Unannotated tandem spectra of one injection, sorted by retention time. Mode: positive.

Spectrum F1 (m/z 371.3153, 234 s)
55.059 (I=60); 57.073 (I=72); 59.063 (I=248); 71.091 (I=28); 81.073 (I=30); 88.108 (I=35); 101.056 (I=25); 101.062 (I=160); 111.046 (I=189); 129.054 (I=602); 147.063 (I=110); 197.092 (I=47); 241.182 (I=213); 259.188 (I=252); 311.318 (I=59); 315.305 (I=104); 353.370 (I=31); 353.396 (I=237); 353.411 (I=31); 354.319 (I=63); 354.341 (I=126); 355.066 (I=126); 371.320 (I=999)

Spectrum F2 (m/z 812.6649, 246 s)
284.331 (I=572); 529.344 (I=20); 627.532 (I=28); 810.042 (I=6); 812.667 (I=999)

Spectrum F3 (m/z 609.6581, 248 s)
284.331 (I=999); 285.333 (I=123); 286.330 (I=23); 286.339 (I=12); 312.330 (I=73); 312.365 (I=12); 324.330 (I=10); 325.327 (I=14); 326.308 (I=15); 326.341 (I=280); 424.387 (I=12); 489.260 (I=16); 547.933 (I=11); 549.266 (I=13); 592.495 (I=11); 609.666 (I=413)

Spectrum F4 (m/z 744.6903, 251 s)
119.086 (I=12); 284.312 (I=12); 284.332 (I=59); 285.333 (I=12); 354.340 (I=34); 354.372 (I=34); 354.408 (I=999); 391.290 (I=28); 393.292 (I=11); 413.254 (I=23); 629.549 (I=40); 709.512 (I=33); 709.543 (I=29); 726.503 (I=19); 726.561 (I=27); 727.441 (I=11); 727.473 (I=19); 727.563 (I=61); 744.686 (I=217)

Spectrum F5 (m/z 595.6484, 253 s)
284.293 (I=10); 284.332 (I=999); 298.311 (I=48); 595.642 (I=129)

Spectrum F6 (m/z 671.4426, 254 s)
175.119 (I=10); 284.332 (I=109); 285.334 (I=27); 301.141 (I=179); 392.348 (I=10); 393.295 (I=999); 549.177 (I=42); 567.560 (I=12); 636.590 (I=13); 654.347 (I=69); 654.369 (I=33); 654.508 (I=20); 671.441 (I=332)

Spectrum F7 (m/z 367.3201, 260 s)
88.112 (I=999); 89.116 (I=361); 110.062 (I=14); 149.029 (I=11); 162.125 (I=15); 205.081 (I=13); 263.015 (I=11); 279.093 (I=12); 280.098 (I=34); 296.334 (I=11); 297.337 (I=47); 322.313 (I=83); 325.329 (I=22); 338.355 (I=14); 339.344 (I=41); 349.238 (I=10); 349.329 (I=164); 349.362 (I=39); 350.312 (I=28)

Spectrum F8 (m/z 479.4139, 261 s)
88.078 (I=14); 88.113 (I=999); 89.074 (I=12); 89.116 (I=252); 149.026 (I=20); 196.146 (I=14); 224.065 (I=11); 282.058 (I=18); 366.375 (I=23); 371.105 (I=24); 372.107 (I=24); 391.278 (I=12); 413.263 (I=20); 438.170 (I=10)

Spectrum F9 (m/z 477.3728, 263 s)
59.063 (I=142); 86.072 (I=19); 88.112 (I=16); 102.131 (I=16); 149.059 (I=12); 161.131 (I=10); 163.111 (I=15); 177.110 (I=8); 197.105 (I=8); 271.111 (I=16); 285.329 (I=10); 301.148 (I=13); 329.152 (I=14); 355.270 (I=7); 358.187 (I=15); 376.216 (I=11); 376.285 (I=11); 414.948 (I=28); 417.041 (I=12); 419.372 (I=8); 436.307 (I=28); 441.336 (I=8); 442.321 (I=20); 459.450 (I=12); 460.259 (I=12); 460.284 (I=35); 460.353 (I=17); 475.862 (I=17); 477.374 (I=999)

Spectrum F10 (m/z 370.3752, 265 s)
59.064 (I=329); 71.092 (I=14); 81.070 (I=16); 84.081 (I=10); 85.100 (I=13); 88.111 (I=57); 97.106 (I=22); 124.116 (I=15); 173.134 (I=14); 201.958 (I=19); 254.284 (I=22); 282.313 (I=96); 284.332 (I=15); 284.342 (I=14); 296.325 (I=24); 302.152 (I=14); 310.300 (I=14); 310.356 (I=21); 312.325 (I=345); 314.333 (I=15); 324.354 (I=30); 325.331 (I=39); 328.326 (I=40); 335.323 (I=42); 352.311 (I=21); 352.358 (I=999); 352.727 (I=10); 353.217 (I=10); 353.295 (I=41); 353.340 (I=107); 370.372 (I=828)

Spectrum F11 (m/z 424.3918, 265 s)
59.062 (I=277); 123.114 (I=48); 215.981 (I=11); 239.147 (I=138); 270.311 (I=60); 312.225 (I=13); 323.222 (I=174); 323.238 (I=39); 365.312 (I=55); 366.366 (I=46); 368.280 (I=65); 389.262 (I=29); 389.299 (I=100); 389.381 (I=72); 406.366 (I=54); 406.421 (I=59); 406.440 (I=59); 407.249 (I=59); 407.299 (I=44); 407.332 (I=190); 407.385 (I=347); 424.388 (I=999)

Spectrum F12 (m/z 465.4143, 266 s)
59.062 (I=48); 59.066 (I=380); 74.099 (I=824); 75.099 (I=586); 135.079 (I=320); 149.060 (I=321); 163.105 (I=192); 163.116 (I=144); 165.054 (I=48); 175.116 (I=248); 270.310 (I=123); 301.141 (I=999); 325.206 (I=203); 348.324 (I=841); 405.214 (I=302); 405.288 (I=529); 405.370 (I=302); 407.378 (I=76); 430.245 (I=234); 433.418 (I=78); 447.416 (I=529); 448.255 (I=318); 448.409 (I=265)

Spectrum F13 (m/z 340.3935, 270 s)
57.072 (I=21); 70.067 (I=21); 85.103 (I=19); 101.058 (I=18); 136.120 (I=23); 137.127 (I=27); 254.283 (I=999); 270.315 (I=41); 280.303 (I=84); 284.294 (I=216); 295.297 (I=30); 298.311 (I=413); 305.312 (I=67); 322.315 (I=22); 322.333 (I=18); 323.321 (I=194); 340.393 (I=988)

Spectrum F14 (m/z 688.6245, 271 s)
149.021 (I=25); 270.318 (I=187); 279.165 (I=19); 280.159 (I=25); 298.346 (I=999); 350.337 (I=12); 351.338 (I=27); 391.294 (I=33); 392.291 (I=39); 393.298 (I=12); 503.292 (I=32); 688.627 (I=721)

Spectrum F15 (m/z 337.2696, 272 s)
59.063 (I=999); 123.119 (I=20); 201.046 (I=30); 279.083 (I=27); 279.099 (I=15)

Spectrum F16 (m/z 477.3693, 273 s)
59.063 (I=301); 59.076 (I=43); 95.091 (I=27); 123.110 (I=42); 215.145 (I=28); 279.115 (I=63); 297.202 (I=32); 308.140 (I=50); 335.183 (I=17); 364.194 (I=81); 365.194 (I=216); 376.271 (I=73); 417.163 (I=173); 436.315 (I=187); 460.261 (I=60); 460.390 (I=81); 477.365 (I=999)

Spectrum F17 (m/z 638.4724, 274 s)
165.141 (I=24); 166.133 (I=36); 166.143 (I=12); 270.325 (I=45); 284.324 (I=31); 301.142 (I=999); 326.347 (I=297); 327.348 (I=117); 328.197 (I=67); 621.268 (I=69); 621.304 (I=623); 621.356 (I=69); 621.383 (I=46); 621.458 (I=23); 638.468 (I=401)

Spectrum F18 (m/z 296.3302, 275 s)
121.028 (I=33); 149.023 (I=999); 205.085 (I=158); 279.161 (I=165); 296.330 (I=129)

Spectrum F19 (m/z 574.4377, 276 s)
60.082 (I=5); 101.109 (I=14); 102.128 (I=281); 149.023 (I=14); 205.085 (I=11); 279.158 (I=29); 296.332 (I=6); 305.131 (I=7); 361.193 (I=35); 417.255 (I=39); 473.315 (I=104); 572.609 (I=7); 574.437 (I=999)

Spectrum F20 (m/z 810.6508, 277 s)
184.085 (I=12); 305.132 (I=25); 311.254 (I=13); 338.342 (I=97); 338.377 (I=388); 361.192 (I=141); 371.268 (I=12); 372.265 (I=10); 373.266 (I=13); 417.255 (I=243); 471.800 (I=18); 473.317 (I=904); 625.523 (I=11); 793.512 (I=12); 810.657 (I=999)

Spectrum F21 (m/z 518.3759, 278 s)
249.064 (I=37); 282.315 (I=9); 305.132 (I=91); 360.315 (I=9); 361.190 (I=420); 417.254 (I=337); 441.317 (I=16); 473.314 (I=803); 518.372 (I=999)

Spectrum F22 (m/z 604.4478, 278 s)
86.098 (I=42); 88.062 (I=11); 113.091 (I=28); 114.124 (I=9); 115.087 (I=19); 115.134 (I=12); 132.110 (I=52); 132.138 (I=706); 149.022 (I=18); 205.081 (I=31); 279.150 (I=86); 326.273 (I=21); 326.339 (I=392); 326.380 (I=15); 419.224 (I=24); 475.288 (I=13); 587.403 (I=49); 602.511 (I=14); 604.451 (I=999)

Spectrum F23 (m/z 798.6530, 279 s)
149.023 (I=16); 167.032 (I=11); 184.066 (I=6); 249.068 (I=8); 279.156 (I=16); 305.139 (I=16); 324.357 (I=32); 325.319 (I=9); 325.362 (I=5); 326.292 (I=27); 326.341 (I=338); 326.377 (I=111); 361.191 (I=67); 391.283 (I=137); 408.313 (I=9); 417.239 (I=28); 417.259 (I=83); 473.318 (I=349); 473.356 (I=6); 780.535 (I=6); 780.562 (I=21); 798.654 (I=999)

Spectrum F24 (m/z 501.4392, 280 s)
59.064 (I=177); 88.111 (I=24); 111.092 (I=18); 209.081 (I=25); 501.440 (I=999)

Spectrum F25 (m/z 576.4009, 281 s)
88.115 (I=164); 102.127 (I=211); 103.089 (I=26); 103.133 (I=51); 103.140 (I=38); 149.025 (I=15); 205.078 (I=36); 281.163 (I=63); 298.294 (I=87); 298.321 (I=65); 298.346 (I=758); 362.198 (I=96); 385.321 (I=99); 475.319 (I=192); 535.231 (I=29); 576.402 (I=999)

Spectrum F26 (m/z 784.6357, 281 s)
305.126 (I=12); 312.325 (I=12); 312.374 (I=11); 361.193 (I=205); 417.257 (I=296); 473.318 (I=999); 722.876 (I=14); 784.639 (I=707)

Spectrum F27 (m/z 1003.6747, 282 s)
59.064 (I=34); 309.311 (I=22); 382.398 (I=25); 383.323 (I=62); 383.349 (I=50); 383.365 (I=25); 383.406 (I=141); 531.374 (I=999); 643.276 (I=49); 719.285 (I=68); 929.374 (I=19); 943.409 (I=98); 943.528 (I=20); 1003.674 (I=370)

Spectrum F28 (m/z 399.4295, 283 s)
59.063 (I=19); 88.077 (I=23); 88.113 (I=999); 111.046 (I=33); 123.112 (I=14); 129.052 (I=50); 143.012 (I=15); 159.115 (I=16); 173.099 (I=16); 175.010 (I=33); 190.948 (I=17); 199.074 (I=62); 255.191 (I=40); 276.936 (I=42); 299.149 (I=119); 338.973 (I=132); 341.360 (I=104); 381.340 (I=128); 381.389 (I=37); 382.371 (I=73); 382.391 (I=86); 399.426 (I=448)

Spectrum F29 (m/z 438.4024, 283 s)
59.060 (I=20); 59.067 (I=24); 88.114 (I=20); 89.120 (I=30); 149.026 (I=38); 150.024 (I=13); 166.175 (I=14); 173.047 (I=69); 239.139 (I=16); 261.047 (I=17); 352.354 (I=59); 378.128 (I=92); 378.142 (I=133); 380.354 (I=225); 393.297 (I=42); 397.293 (I=401); 421.316 (I=194); 421.360 (I=86); 438.405 (I=999)

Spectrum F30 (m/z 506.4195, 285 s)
88.114 (I=518); 107.049 (I=13); 265.056 (I=65); 265.073 (I=60); 321.102 (I=33); 321.128 (I=105); 377.155 (I=12); 377.189 (I=556); 433.242 (I=350); 433.264 (I=25); 489.315 (I=999); 489.350 (I=27); 506.417 (I=961)

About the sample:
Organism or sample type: Mus musculus
Sample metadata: strain: C57BL/6; treatment: high-fat diet; time: 16 weeks of age; material: dorsal root ganglia
Project: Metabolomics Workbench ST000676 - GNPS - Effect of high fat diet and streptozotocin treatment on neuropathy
